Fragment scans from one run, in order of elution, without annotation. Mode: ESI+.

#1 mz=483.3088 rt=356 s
107.092	3
109.106	3
133.107	3
149.100	20
189.131	7
201.169	3
209.118	3
282.033	4
317.180	6
333.243	12
335.191	32
336.195	6
353.204	22
354.206	3
409.343	5
435.250	9
481.291	11
483.309	100

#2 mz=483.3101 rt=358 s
95.092	5
119.090	5
149.100	36
157.104	5
175.115	5
189.131	17
317.183	15
333.244	9
335.193	48
336.198	14
353.201	39
354.203	10
427.357	6
435.252	13
460.204	5
478.215	5
481.297	16
483.309	100

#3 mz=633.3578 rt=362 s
85.034	12
91.060	4
109.106	4
117.075	4
122.031	5
130.091	13
144.106	10
145.105	3
164.042	3
274.114	7
411.257	6
472.343	5
504.313	5
536.237	5
563.376	22
564.382	7
631.348	4
633.359	100

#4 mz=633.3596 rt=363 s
85.034	12
130.089	14
131.076	7
144.107	14
227.157	13
261.143	22
357.284	20
358.286	9
374.223	30
375.227	10
402.217	15
411.257	8
431.250	7
449.260	9
548.359	11
563.376	28
564.377	7
633.358	100

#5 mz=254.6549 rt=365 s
81.076	41
91.060	61
93.076	57
95.090	44
105.075	51
107.091	83
121.105	42
123.044	47
130.051	54
143.059	56
147.121	46
170.083	59
177.090	42
184.098	36
197.106	46
203.065	39
217.078	56
225.136	100

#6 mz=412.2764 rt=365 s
109.107	9
121.107	8
133.106	8
135.122	15
147.122	12
149.137	12
161.137	13
175.152	7
201.167	8
215.183	15
221.157	7
235.175	7
247.172	13
261.188	8
275.203	9
357.282	100
358.285	23
395.229	12

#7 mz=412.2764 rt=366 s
109.106	11
119.091	10
121.106	10
133.106	12
135.121	17
147.122	15
149.137	13
161.137	21
163.153	10
175.153	11
195.142	10
215.183	16
243.214	10
247.174	13
261.188	10
357.281	100
358.285	28
395.228	11

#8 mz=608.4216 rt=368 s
215.184	4
247.173	4
339.271	5
357.282	100
358.285	28
359.289	4
410.259	4
411.268	6
429.233	7
431.249	15
432.252	4
447.245	25
448.248	6
449.259	39
450.263	11
465.255	8
467.269	16
468.273	5

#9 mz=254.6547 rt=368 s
81.076	43
93.075	43
105.076	58
107.091	71
109.106	50
121.106	52
130.051	43
133.106	45
147.122	53
161.137	44
170.083	67
177.091	44
203.063	49
216.132	42
217.080	100
224.128	44
225.137	95
231.093	51

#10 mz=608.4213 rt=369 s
215.185	4
275.204	4
339.269	4
357.282	100
358.285	24
402.264	6
410.260	7
411.267	6
429.232	7
431.248	15
432.250	4
447.244	31
448.247	7
449.259	37
450.264	12
465.253	9
467.269	17
468.273	5

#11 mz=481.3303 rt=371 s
149.101	4
184.078	4
191.111	2
306.283	12
307.286	5
313.213	2
341.212	2
357.282	2
397.273	6
398.282	2
432.249	3
435.240	1
437.266	10
438.270	2
450.263	5
451.258	2
468.273	2
481.330	100

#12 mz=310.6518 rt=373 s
145.105	13
159.122	15
186.026	10
199.151	8
202.021	18
204.035	11
213.165	8
220.030	20
222.050	17
230.017	17
238.043	48
239.182	10
240.059	30
248.027	59
254.203	8
266.037	100
267.041	21
284.047	17

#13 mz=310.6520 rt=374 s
119.090	9
145.107	10
147.122	9
159.121	10
186.027	11
199.152	11
202.021	16
204.036	17
213.168	9
220.033	27
222.048	18
230.018	16
238.043	42
240.058	30
248.026	37
266.037	100
267.041	10
284.047	17

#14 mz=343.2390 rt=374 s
81.075	63
93.074	58
95.091	61
109.106	77
133.105	57
146.064	66
147.122	84
149.100	46
177.107	80
186.227	67
187.227	56
190.091	85
302.222	56
307.164	58
325.224	82
335.190	98
340.361	94
341.364	100

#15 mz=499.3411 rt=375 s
124.044	1
333.243	4
357.283	1
433.284	2
461.293	4
461.795	1
479.319	4
480.317	1
497.323	54
497.806	5
499.341	100

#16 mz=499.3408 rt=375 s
184.077	1
187.042	1
195.005	2
333.245	3
334.245	1
433.278	2
461.293	8
461.792	3
479.314	4
481.322	1
496.319	2
497.321	55
497.804	12
499.340	100

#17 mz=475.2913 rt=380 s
95.091	13
135.122	17
147.123	15
149.100	21
184.077	20
240.104	12
306.282	60
337.207	14
337.277	100
413.240	32
431.249	45
432.250	16
449.260	76
450.264	21
467.269	29
468.275	12
473.323	19
475.295	68

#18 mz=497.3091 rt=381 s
104.114	11
179.075	10
184.076	24
327.195	5
333.240	11
337.208	8
357.280	7
367.218	6
411.242	5
431.248	7
449.263	10
457.234	15
461.284	7
461.797	6
479.315	5
481.327	6
494.326	5
495.310	100

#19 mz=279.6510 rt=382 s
86.101	12
104.112	53
112.996	27
125.005	30
131.006	21
136.936	25
149.018	13
154.946	22
162.952	17
172.957	16
180.962	26
184.078	100
190.966	11
198.971	27
210.971	12
216.982	26
225.136	9
228.982	19

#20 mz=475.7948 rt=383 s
104.112	43
149.101	24
184.078	100
240.104	27
271.148	17
280.154	87
289.159	23
337.206	37
337.276	34
413.237	40
414.241	17
431.249	80
432.249	19
447.244	30
449.261	81
450.261	26
467.267	30
473.198	26

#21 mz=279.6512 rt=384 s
86.102	16
104.112	65
112.996	26
125.004	36
131.006	17
136.936	25
139.037	12
149.016	12
154.946	20
162.952	22
172.958	15
180.962	28
184.077	100
190.967	22
198.973	42
216.982	26
225.136	11
228.983	20

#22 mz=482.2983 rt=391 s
131.075	8
149.100	7
161.136	4
184.072	4
194.105	3
201.102	8
230.119	4
308.298	21
309.299	5
371.237	3
397.276	6
446.286	25
446.788	14
447.289	5
463.287	4
463.316	4
479.290	5
482.298	100

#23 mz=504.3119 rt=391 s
89.067	4
103.080	3
104.112	3
107.090	3
131.076	6
147.123	2
159.120	3
184.078	7
194.108	4
195.006	3
201.100	7
230.123	2
468.301	27
468.802	27
469.302	7
501.355	17
502.359	9
504.313	100

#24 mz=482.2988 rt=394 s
149.103	4
161.137	5
165.094	7
184.079	21
189.133	4
201.098	5
201.166	4
308.295	16
309.302	9
333.240	6
339.288	4
407.207	4
419.221	4
446.289	8
446.790	4
447.295	5
480.277	7
482.299	100

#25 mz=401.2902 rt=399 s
105.076	8
107.091	7
109.106	9
119.090	8
121.106	9
133.106	7
147.121	12
149.138	8
159.122	17
161.136	14
173.135	11
187.152	7
213.168	8
215.185	7
309.260	7
365.322	12
383.334	9
401.291	100

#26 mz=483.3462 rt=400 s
89.066	1
133.093	1
149.099	1
161.137	1
163.153	1
308.298	1
331.233	1
339.294	2
397.274	1
464.281	1
465.332	1
480.255	1
481.295	8
481.330	11
483.347	100

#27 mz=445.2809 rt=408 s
95.091	6
123.121	6
147.120	7
149.100	33
150.106	6
161.135	7
165.096	8
175.114	9
181.084	8
189.130	9
194.110	8
201.099	10
213.171	6
230.117	7
409.265	14
409.766	14
425.338	7
445.278	100

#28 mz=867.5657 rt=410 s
131.075	2
132.079	1
795.547	2
796.546	1
867.566	100

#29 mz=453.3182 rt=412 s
95.092	6
115.041	11
119.094	5
123.049	6
135.124	4
137.065	15
149.103	6
151.082	7
165.096	6
177.094	4
191.109	7
201.169	5
205.126	8
289.135	4
313.278	7
317.255	4
355.220	7
453.314	100

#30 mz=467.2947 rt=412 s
117.096	3
133.105	5
149.101	16
175.116	5
189.134	12
245.108	4
292.305	10
293.305	5
315.229	4
389.217	4
431.289	4
438.296	5
465.299	24
467.295	100

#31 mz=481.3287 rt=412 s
86.104	2
104.113	13
125.003	6
165.096	8
181.030	4
184.077	13
187.038	6
189.135	2
224.095	2
236.079	3
313.277	3
317.248	20
318.253	3
339.291	2
355.214	2
425.343	2
479.317	3
481.330	100

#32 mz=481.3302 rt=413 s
86.103	2
104.112	8
125.003	3
145.106	2
149.100	1
165.095	5
184.079	10
187.040	6
224.095	3
240.100	2
313.284	1
315.234	2
317.248	10
318.255	2
355.217	2
425.349	1
479.297	2
481.331	100

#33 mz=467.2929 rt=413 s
83.092	5
121.105	4
133.107	4
149.099	12
155.013	7
189.134	6
292.302	10
411.361	4
427.290	4
431.290	5
465.300	13
467.293	100

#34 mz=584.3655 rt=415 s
103.081	4
131.075	14
141.022	2
194.112	1
201.105	2
223.130	1
230.120	2
242.290	1
259.144	2
299.142	3
369.349	2
499.304	2
519.334	3
537.352	1
548.356	27
548.858	21
549.360	9
584.366	100

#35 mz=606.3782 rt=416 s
103.080	3
131.075	19
142.942	6
172.946	3
199.025	7
230.121	4
259.141	3
539.270	4
540.276	3
557.284	4
558.292	3
559.280	2
570.369	25
570.869	14
571.376	6
603.404	5
604.406	2
606.379	100

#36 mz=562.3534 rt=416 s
103.080	3
131.075	10
147.122	1
189.120	2
201.102	2
201.172	2
230.119	3
259.141	2
367.339	2
369.356	2
386.350	1
465.298	1
526.343	32
526.846	21
527.346	6
527.844	2
528.349	1
562.354	100

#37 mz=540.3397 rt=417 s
103.080	3
104.113	2
117.096	2
131.074	14
132.079	3
133.090	2
201.101	3
230.122	5
313.211	2
327.181	2
385.225	2
386.475	2
433.256	2
504.330	36
504.831	19
505.333	8
505.834	3
540.339	100

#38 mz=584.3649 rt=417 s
89.066	1
103.081	2
131.074	9
132.079	2
133.092	2
135.121	2
141.023	2
177.117	1
180.108	2
259.141	1
299.141	3
537.346	2
548.355	23
548.856	14
549.361	5
549.856	1
581.440	1
584.366	100

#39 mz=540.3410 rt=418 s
89.065	2
103.081	2
117.095	3
131.074	7
133.091	2
175.138	2
177.117	2
202.108	2
230.121	2
327.191	2
395.483	2
451.269	2
451.490	1
504.329	25
504.828	15
505.331	5
505.834	2
540.341	100

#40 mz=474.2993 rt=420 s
107.083	2
131.076	5
149.101	2
165.094	7
181.087	3
194.110	2
201.010	5
201.100	6
203.111	2
205.123	3
218.040	2
259.142	4
438.291	40
438.792	25
451.277	4
474.301	100

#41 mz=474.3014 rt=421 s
109.108	3
131.074	4
139.028	2
160.062	2
165.096	4
174.098	2
181.082	2
189.134	2
201.102	5
223.133	2
230.124	2
246.029	2
261.155	2
281.150	2
438.292	41
438.797	21
439.290	7
474.300	100

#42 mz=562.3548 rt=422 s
131.075	3
151.081	2
175.138	2
191.109	1
347.169	2
367.337	3
405.222	1
463.248	2
526.347	11
526.844	4
527.338	2
533.347	4
533.858	4
559.343	2
560.346	2
560.389	1
562.354	100

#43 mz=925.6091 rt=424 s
922.010	100
923.012	27
924.015	4
925.608	30

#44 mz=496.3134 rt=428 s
117.097	2
124.045	2
131.074	2
155.015	9
184.076	4
371.226	2
389.216	3
429.282	2
447.263	2
449.261	2
460.809	2
467.318	3
467.811	3
468.319	1
493.292	2
496.314	100

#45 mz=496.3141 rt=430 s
98.989	7
125.003	2
155.016	9
173.026	2
184.077	5
331.211	3
339.216	2
449.256	2
460.309	2
467.301	2
494.347	2
496.314	100

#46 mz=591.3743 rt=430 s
103.078	2
131.075	12
148.010	1
175.139	1
180.107	2
230.121	1
255.157	1
259.138	1
301.157	3
320.186	1
327.178	1
403.231	2
555.363	22
555.863	14
556.366	7
556.867	3
589.382	1
591.374	100

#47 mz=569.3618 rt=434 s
89.065	1
99.088	1
117.095	2
131.076	3
135.122	1
142.943	3
165.095	3
175.135	1
181.086	1
189.115	1
252.149	1
533.352	13
533.856	6
534.352	3
540.361	1
540.864	1
566.333	1
569.361	100

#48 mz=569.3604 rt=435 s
117.096	3
131.075	3
135.120	1
142.944	2
157.126	1
165.095	2
175.135	2
303.145	1
361.186	1
419.228	1
459.264	1
477.260	1
533.349	7
533.853	3
534.365	2
540.362	2
540.853	1
569.361	100

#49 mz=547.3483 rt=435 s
103.083	1
104.113	2
117.094	2
131.074	3
184.072	2
201.098	1
341.306	2
482.318	1
487.282	8
505.318	3
511.337	9
511.836	6
512.336	2
518.347	2
523.330	3
524.338	1
545.358	2
547.349	100

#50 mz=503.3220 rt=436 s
117.096	1
119.091	2
122.032	3
131.075	7
164.042	2
181.081	2
201.101	2
230.121	2
331.206	2
403.235	2
451.287	2
461.273	2
467.312	48
467.813	23
468.316	7
487.314	1
501.354	4
503.322	100

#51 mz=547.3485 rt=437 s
104.112	2
117.095	2
175.139	2
184.078	3
236.076	1
317.159	1
341.311	1
375.201	2
487.281	4
488.290	2
505.313	3
511.338	4
511.839	4
512.342	1
518.351	3
523.334	3
545.372	1
547.347	100

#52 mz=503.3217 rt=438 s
122.032	3
131.075	5
155.095	1
174.098	1
175.139	2
194.110	2
197.137	1
201.103	2
230.121	2
252.149	2
255.165	1
467.311	37
467.813	23
468.316	9
468.811	1
501.349	4
501.383	3
503.322	100

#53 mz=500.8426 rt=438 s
93.076	3
103.081	6
131.075	11
181.086	4
223.132	3
230.125	4
331.220	4
371.224	4
389.251	3
467.312	100
467.813	47
468.319	14
468.823	5

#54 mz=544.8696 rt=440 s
104.111	22
117.094	24
131.076	23
233.179	38
236.078	23
375.205	41
433.239	33
487.284	100
488.288	27
491.288	24
505.322	44
507.492	20
511.347	59
511.834	24
518.347	36
518.843	35
519.334	24
523.334	69

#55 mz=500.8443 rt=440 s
131.075	12
194.108	3
230.121	5
327.182	4
345.190	4
467.312	100
467.813	30
468.310	6
498.345	4
499.336	8

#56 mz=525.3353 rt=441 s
86.103	3
87.050	2
104.112	16
125.006	6
142.942	3
175.139	2
184.077	83
185.080	3
258.114	4
341.307	4
389.220	2
489.327	3
489.824	5
496.334	7
496.837	3
505.292	2
506.361	4
525.335	100

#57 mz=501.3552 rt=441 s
122.032	2
131.076	5
181.086	3
230.127	4
403.229	2
467.313	39
467.816	21
468.312	5
498.348	3
499.338	5
499.374	4
501.356	100

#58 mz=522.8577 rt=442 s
86.104	5
104.113	22
117.096	3
125.005	7
184.077	100
341.310	4
342.308	2
353.306	3
389.219	5
429.245	2
447.269	3
489.324	4
496.334	8
496.838	3
505.287	3
506.365	5

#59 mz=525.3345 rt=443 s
86.103	3
104.113	14
117.097	1
125.005	3
142.942	2
175.140	2
184.078	59
185.083	3
331.175	2
341.314	2
353.308	2
389.217	2
447.274	3
489.320	2
496.332	6
496.835	5
505.310	2
525.335	100

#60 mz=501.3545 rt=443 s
122.032	3
131.077	6
467.314	25
467.816	17
468.315	9
498.369	4
499.335	9
499.378	10
501.357	100

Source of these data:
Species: Mus musculus
Mass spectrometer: impact
Sample: health: healthy; infection phase: post; material: feces; latitude and longitude as deposited: 32.84 N, 117.26 W; method: LC-MS C18 positive ESI, maXis Impact; time: day 49 post-infection; treatment: uninfected control; extract: 50% methanol
Keywords: Chagas, fecal, Trypanosoma cruzi
Accession: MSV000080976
